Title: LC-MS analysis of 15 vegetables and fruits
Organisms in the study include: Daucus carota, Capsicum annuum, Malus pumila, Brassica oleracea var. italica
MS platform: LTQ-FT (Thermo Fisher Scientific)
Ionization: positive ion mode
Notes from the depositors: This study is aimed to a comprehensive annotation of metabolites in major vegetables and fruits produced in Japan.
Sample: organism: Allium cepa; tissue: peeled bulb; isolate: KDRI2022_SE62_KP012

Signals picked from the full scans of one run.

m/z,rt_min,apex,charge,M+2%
1171.399,20.28,2.3e5,-,-
649.217,20.28,1.1e5,-,-
1093.360,20.28,8.9e4,-,-
1172.405,20.33,4.0e5,-,-
374.107,20.39,8.4e5,-,-
473.176,20.39,3.3e5,-,-
322.077,20.39,8.0e4,-,-
265.085,20.46,5.8e5,1,4
182.081,20.46,4.6e5,1,-
524.196,20.46,1.6e5,1,-
311.123,20.53,7.0e4,-,-
571.171,20.66,7.4e4,-,-
307.095,20.71,7.1e6,1,4
613.183,20.71,1.3e6,1,14
217.082,20.71,3.3e5,1,-
919.269,20.71,1.6e5,1,-
612.644,20.71,7.3e4,-,-
332.133,20.76,2.7e5,1,-
613.158,21.59,2.1e5,1,13
261.144,21.59,9.0e4,1,-
259.092,21.66,1.4e6,1,1
614.740,21.73,6.7e4,-,-
469.147,21.97,2.2e5,1,-
309.111,23.15,3.1e5,1,5
307.095,23.72,1.3e5,-,-
312.164,23.93,8.9e4,-,-
474.217,23.97,1.0e5,1,-
132.102,23.97,9.3e4,-,-
677.021,23.97,8.7e4,-,-
896.318,23.97,7.0e4,-,-
265.085,24.25,1.7e6,1,4
529.161,24.25,2.8e5,-,-
344.134,24.31,6.9e4,-,-
750.205,24.37,1.2e5,-,-
612.643,24.37,1.0e5,-,-
182.081,24.44,1.9e6,1,-
363.154,24.44,5.3e5,1,-
223.107,24.44,1.7e5,-,-
524.195,24.44,1.1e5,-,-
675.748,24.44,1.1e5,-,-
165.054,24.44,9.1e4,-,-
362.143,24.44,7.4e4,-,-
524.197,24.51,1.1e5,-,-
673.218,24.67,1.4e5,-,-
674.481,24.67,1.1e5,-,-
843.094,24.67,1.1e5,-,-
747.085,24.67,1.0e5,-,-
613.816,24.67,9.6e4,-,-
671.958,24.67,7.8e4,-,-
610.564,24.67,7.7e4,-,-
436.137,24.71,3.6e5,-,-
964.826,24.71,6.7e4,-,-
132.102,24.77,1.5e5,-,-
312.164,24.77,1.2e5,-,-
173.128,24.77,9.6e4,-,-
474.217,24.82,9.0e4,-,-
380.111,24.88,2.6e5,1,-
268.103,24.88,2.1e5,-,-
294.154,25.07,1.6e5,1,-
481.105,25.33,3.0e5,1,10
538.126,25.41,4.3e5,1,11
265.085,25.66,4.8e5,1,4
284.098,25.66,7.2e4,-,-
481.105,26.42,4.7e5,-,-
337.088,26.52,1.2e5,-,-
538.126,26.61,8.4e5,1,11
466.130,27.24,8.3e4,-,-
162.058,27.32,2.7e5,-,-
493.249,27.44,1.7e5,-,-
532.260,27.78,1.0e5,1,-
247.128,27.85,2.3e6,1,-
640.248,27.91,6.3e5,1,-
747.085,27.97,7.6e4,-,-
787.246,28.03,3.0e6,1,-
265.085,28.03,1.7e5,-,-
397.125,28.03,1.3e5,-,-
1180.371,28.09,2.0e5,-,-
677.020,28.09,1.6e5,-,-
790.248,28.09,1.3e5,-,-
964.824,28.09,8.2e4,-,-
614.739,28.16,1.2e5,-,-
671.962,28.16,7.6e4,-,-
843.095,28.22,8.5e4,-,-
164.074,28.29,1.7e5,-,-
949.302,28.29,1.6e5,1,-
730.225,28.50,1.9e5,1,-
394.127,28.58,2.5e7,1,4
787.247,28.58,5.5e6,1,15
279.101,28.58,4.1e6,1,3
672.221,28.58,1.1e6,1,15
1180.364,28.58,4.1e5,1,-
265.085,28.58,1.9e5,-,-
675.751,28.58,1.6e5,-,-
750.203,28.58,1.5e5,-,-
612.644,28.58,1.3e5,-,-
319.096,28.58,1.3e5,-,-
747.085,28.58,1.1e5,-,-
748.639,28.58,1.0e5,-,-
674.482,28.58,8.8e4,-,-
248.058,28.58,8.6e4,-,-
613.692,28.58,8.1e4,-,-
959.666,28.58,7.6e4,-,-
610.563,28.58,7.6e4,-,-
368.046,28.71,1.1e5,-,-
556.180,28.78,4.8e6,1,8
337.106,28.85,9.8e5,1,-
523.169,28.92,5.1e5,1,6
499.158,28.92,1.1e5,-,-
328.138,28.99,2.2e5,1,-
166.086,29.27,1.8e6,1,-
207.112,29.27,5.3e5,1,-
677.021,29.27,1.8e5,-,-
673.218,29.27,1.7e5,-,-
675.749,29.27,1.5e5,-,-
614.738,29.27,1.5e5,-,-
685.279,29.27,1.4e5,-,-
750.204,29.27,1.4e5,-,-
748.639,29.27,1.1e5,-,-
714.233,29.27,1.0e5,-,-
671.959,29.27,9.9e4,-,-
610.564,29.27,8.0e4,-,-
331.164,29.33,1.8e5,-,-
843.093,29.33,1.1e5,-,-
612.644,29.33,1.1e5,-,-
311.123,29.71,5.1e5,1,-
408.143,30.21,7.0e4,-,-
368.046,30.29,1.5e5,1,-
220.118,30.37,1.2e5,1,-
354.078,30.52,4.2e5,1,8
472.199,31.10,8.0e4,1,-
554.110,31.29,7.5e5,1,12
1046.859,31.45,3.7e5,2,-
553.162,31.45,2.7e5,-,-
1046.355,31.45,1.3e5,-,-
1046.606,31.54,2.5e5,2,-
1025.098,31.63,8.7e4,-,-
1024.840,31.63,7.0e4,-,-
1347.461,31.71,8.0e5,-,-
1347.175,31.71,6.3e5,-,-
1010.847,31.71,4.7e5,-,-
1010.597,31.71,3.8e5,2,-
1011.347,31.71,2.7e5,-,-
737.221,31.71,2.2e5,1,13
1010.347,31.71,1.9e5,-,-
794.242,31.89,1.9e5,1,-
789.206,31.97,2.5e6,1,11
496.141,31.97,1.2e5,-,-
627.155,31.97,1.0e5,1,-
586.137,32.06,1.0e5,1,14
393.096,32.13,8.9e4,1,-
291.100,32.29,4.5e5,1,-
423.186,32.29,1.1e5,1,-
554.110,32.51,9.9e5,1,13
803.223,32.67,1.9e5,-,-
367.149,32.74,2.4e5,1,-
400.018,32.74,7.7e4,-,-
423.196,32.80,1.2e5,-,-
298.096,32.80,1.2e5,-,-
577.252,32.87,9.8e4,-,-
677.021,32.94,1.7e5,-,-
673.218,32.94,1.6e5,-,-
614.738,32.94,1.6e5,-,-
675.749,32.94,1.5e5,-,-
843.096,32.94,1.4e5,-,-
244.118,32.94,1.2e5,-,-
674.483,32.94,1.0e5,-,-
747.084,32.94,9.9e4,-,-
964.824,32.94,8.7e4,-,-
261.144,33.00,1.8e7,1,1
521.280,33.00,6.4e6,1,5
781.417,33.00,2.8e5,1,-
1041.553,33.00,2.7e5,2,-
911.484,33.00,2.7e5,1,-
947.313,33.00,1.3e5,-,-
750.202,33.00,1.3e5,-,-
671.962,33.00,7.3e4,-,-
687.177,33.05,6.8e5,-,-
689.176,33.05,1.3e5,-,-
344.092,33.11,6.6e5,2,-
345.091,33.11,1.0e5,2,-
699.295,33.18,4.6e5,1,10
477.115,33.44,1.0e5,1,10
456.185,33.44,6.8e4,1,-
839.161,33.91,9.8e4,-,-
205.097,33.97,8.8e6,1,-
409.186,33.97,5.2e6,1,4
188.070,33.97,1.6e6,1,-
521.279,33.97,2.6e5,-,-
748.640,33.97,1.7e5,-,-
407.170,33.97,1.3e5,-,-
261.144,34.03,1.6e6,1,-
246.123,34.03,7.8e5,1,-
677.018,34.03,3.3e5,-,-
675.747,34.03,3.0e5,-,-
614.738,34.03,2.6e5,-,-
612.644,34.03,2.4e5,-,-
750.203,34.03,2.2e5,-,-
747.088,34.03,2.1e5,-,-
671.962,34.03,1.6e5,-,-
610.565,34.03,1.4e5,-,-
453.152,34.10,2.0e5,-,-
964.822,34.10,1.6e5,-,-
674.481,34.10,1.5e5,-,-
959.681,34.10,1.1e5,-,-
551.237,34.16,6.0e5,1,-
759.261,34.34,5.3e5,1,-
1163.865,34.34,9.2e4,-,-
291.060,34.34,9.2e4,-,-
736.576,34.34,8.7e4,-,-
307.095,34.34,8.4e4,-,-
291.100,34.38,3.7e7,1,4
581.193,34.38,1.3e7,1,13
871.285,34.38,6.9e5,1,-
1161.380,34.38,6.1e5,2,-
1016.334,34.38,5.8e5,2,-
673.218,34.38,2.9e5,-,-
967.421,34.38,1.6e5,-,-
274.074,34.38,1.4e5,-,-
1307.931,34.38,1.4e5,-,-
643.194,34.38,1.3e5,-,-
613.691,34.38,1.2e5,-,-
615.789,34.38,1.0e5,-,-
162.058,34.38,8.7e4,-,-
228.069,34.38,8.1e4,-,-
847.062,34.38,7.8e4,-,-
871.787,34.42,1.7e5,-,-
735.299,34.42,1.5e5,1,-
353.101,34.42,1.4e5,-,-
390.187,34.42,1.2e5,-,-
872.778,34.42,8.8e4,-,-
615.198,34.42,7.1e4,-,-
627.154,34.78,3.8e5,1,-
194.030,34.78,2.6e5,-,-
293.116,34.96,7.6e5,1,5
251.051,35.05,9.7e4,-,-
360.078,35.41,8.5e4,-,-
457.181,35.50,8.1e5,1,-
586.082,35.50,4.3e5,1,-
420.143,35.67,3.9e5,-,-
714.263,35.73,2.3e5,1,-
751.771,35.80,9.2e4,-,-
295.128,35.85,5.2e7,1,2
589.249,35.85,2.2e7,1,7
1030.431,35.85,1.3e6,2,-
1177.496,35.85,1.1e6,2,-
883.370,35.85,1.1e6,1,-
1324.561,35.85,3.3e5,2,-
278.102,35.85,3.1e5,-,-
1471.614,35.85,1.6e5,-,-
232.096,35.85,1.4e5,-,-
671.961,35.85,1.3e5,-,-
670.710,35.85,1.0e5,-,-
839.164,35.85,8.3e4,-,-
677.020,35.89,4.7e5,-,-
883.872,35.89,4.3e5,2,-
673.218,35.89,4.1e5,-,-
750.203,35.89,3.9e5,-,-
675.750,35.89,3.9e5,-,-
614.739,35.89,3.3e5,-,-
843.094,35.89,3.2e5,-,-
612.643,35.89,3.2e5,-,-
747.085,35.89,2.6e5,-,-
581.510,35.89,2.3e5,-,-
166.086,35.89,2.0e5,-,-
674.483,35.89,2.0e5,-,-
298.308,35.89,1.8e5,-,-
250.056,35.89,1.8e5,-,-
615.789,35.89,1.6e5,-,-
613.687,35.89,1.4e5,-,-
295.088,35.89,1.3e5,-,-
295.176,35.89,1.1e5,-,-
1120.600,35.89,1.1e5,-,-
207.112,35.89,1.1e5,-,-
292.015,35.89,9.2e4,-,-
845.078,35.89,7.6e4,-,-
959.674,35.92,8.5e4,-,-
295.210,35.97,6.9e4,-,-
653.254,36.05,6.9e5,1,9
667.270,36.05,3.6e5,1,-
450.135,36.54,9.6e4,-,-
487.191,36.86,9.8e4,-,-
424.171,36.92,9.9e5,1,4
404.155,36.92,1.7e5,1,-
225.075,36.92,1.1e5,-,-
284.044,36.92,8.3e4,1,17
558.106,36.99,5.5e5,1,19
795.230,36.99,1.3e5,1,-
425.084,36.99,7.9e4,1,-
454.163,37.06,2.3e5,1,-
450.136,37.06,7.6e4,-,-
493.240,37.24,9.4e4,-,-
380.094,37.41,7.3e4,-,-
558.106,37.70,3.4e5,1,20
612.145,37.70,9.2e4,1,18
470.107,37.70,6.7e4,-,-
627.155,38.15,3.0e6,1,8
1253.305,38.15,2.2e5,1,-
465.102,38.15,1.7e5,1,-
454.163,38.27,1.0e5,1,-
334.139,38.48,2.6e6,1,2
667.271,38.48,1.1e5,-,-
886.322,38.55,8.5e4,-,-
542.146,38.78,1.2e5,-,-
789.207,38.84,3.0e5,1,10
558.106,38.92,4.9e5,1,21
618.054,39.01,1.4e5,-,-
284.044,39.08,7.9e4,-,-
380.093,39.19,2.2e7,1,8
759.180,39.19,2.5e6,1,26
251.052,39.19,2.0e5,-,-
677.020,39.19,1.6e5,-,-
675.748,39.19,1.4e5,-,-
1138.269,39.19,1.4e5,1,-
614.738,39.19,1.2e5,-,-
612.644,39.19,1.1e5,-,-
305.062,39.19,1.1e5,-,-
843.097,39.19,1.0e5,-,-
964.823,39.19,8.5e4,-,-
671.965,39.19,6.8e4,-,-
750.202,39.24,1.1e5,-,-
674.483,39.24,7.5e4,-,-
641.170,39.36,1.7e5,-,-
412.120,39.36,1.2e5,-,-
626.972,39.62,9.2e4,1,-
1253.309,39.67,9.2e5,1,25
627.271,39.67,1.9e5,-,-
632.093,39.67,7.3e4,-,-
627.154,39.71,4.3e7,1,7
465.103,39.71,2.5e6,1,5
789.211,39.71,3.2e5,1,12
672.214,39.71,2.8e5,1,6
303.050,39.71,2.2e5,1,-
677.020,39.71,1.1e5,-,-
675.750,39.71,9.5e4,-,-
622.287,39.71,8.3e4,-,-
626.932,39.71,8.1e4,1,17
750.203,39.71,8.0e4,-,-
626.894,39.71,7.1e4,1,-
627.015,39.76,1.3e5,1,12
614.739,39.76,9.6e4,-,-
747.084,39.76,7.6e4,-,-
1096.261,39.87,3.2e5,1,31
654.116,39.87,9.2e4,2,-
382.110,40.09,3.7e5,1,-
611.160,40.15,2.8e6,1,8
470.108,40.15,2.1e6,1,14
354.144,40.15,2.3e5,1,-
449.108,40.15,1.2e5,-,-
275.160,40.23,8.9e4,-,-
284.044,40.39,9.0e4,-,-
225.160,40.39,6.7e4,-,-
641.170,40.46,1.1e7,1,8
479.118,40.46,7.8e5,1,-
317.065,40.46,2.3e5,1,-
1281.341,40.46,2.1e5,-,-
1110.276,40.46,9.4e4,1,32
323.072,40.74,1.4e5,1,-
597.144,40.89,1.5e5,1,-
842.180,40.97,1.1e5,-,-
470.107,41.15,3.3e6,1,14
452.097,41.15,1.4e5,1,-
381.101,41.31,2.3e5,2,-
413.137,41.31,8.2e4,-,-
637.189,41.39,7.1e4,1,-
277.107,41.66,1.0e5,1,-
253.165,41.74,5.1e5,1,-
783.662,41.74,9.9e4,-,-
783.413,41.74,7.8e4,2,-
698.182,41.84,6.7e4,-,-
423.128,41.99,1.2e5,1,-
381.102,42.15,1.8e5,2,-
599.196,42.33,4.4e5,1,8
470.107,42.33,1.1e5,-,-
611.159,42.55,1.4e5,1,-
512.205,42.68,2.3e5,1,-
446.165,42.68,1.3e5,1,-
698.182,42.78,2.3e5,1,-
444.038,43.11,7.3e4,1,18
253.154,43.18,1.2e5,-,-
503.190,43.35,1.3e5,1,-
444.092,43.52,8.1e4,-,-
502.080,43.71,4.9e5,1,19
412.066,43.93,1.3e6,1,12
901.478,44.01,3.3e6,1,16
755.421,44.01,2.4e5,1,-
919.489,44.01,8.9e4,1,-
941.440,44.15,9.5e4,-,-
727.207,44.33,2.6e5,1,-
565.154,44.33,7.2e4,1,-
465.102,44.66,6.1e5,1,4
225.159,44.74,2.1e5,1,-
289.175,44.81,2.7e5,1,-
517.169,44.81,8.4e4,-,-
660.101,44.97,1.5e5,1,21
660.102,45.37,1.5e5,1,22
871.467,45.51,6.4e6,1,16
725.411,45.51,3.5e5,1,12
598.248,45.97,1.2e5,1,-
419.170,45.97,8.5e4,-,-
626.280,45.97,7.6e4,-,-
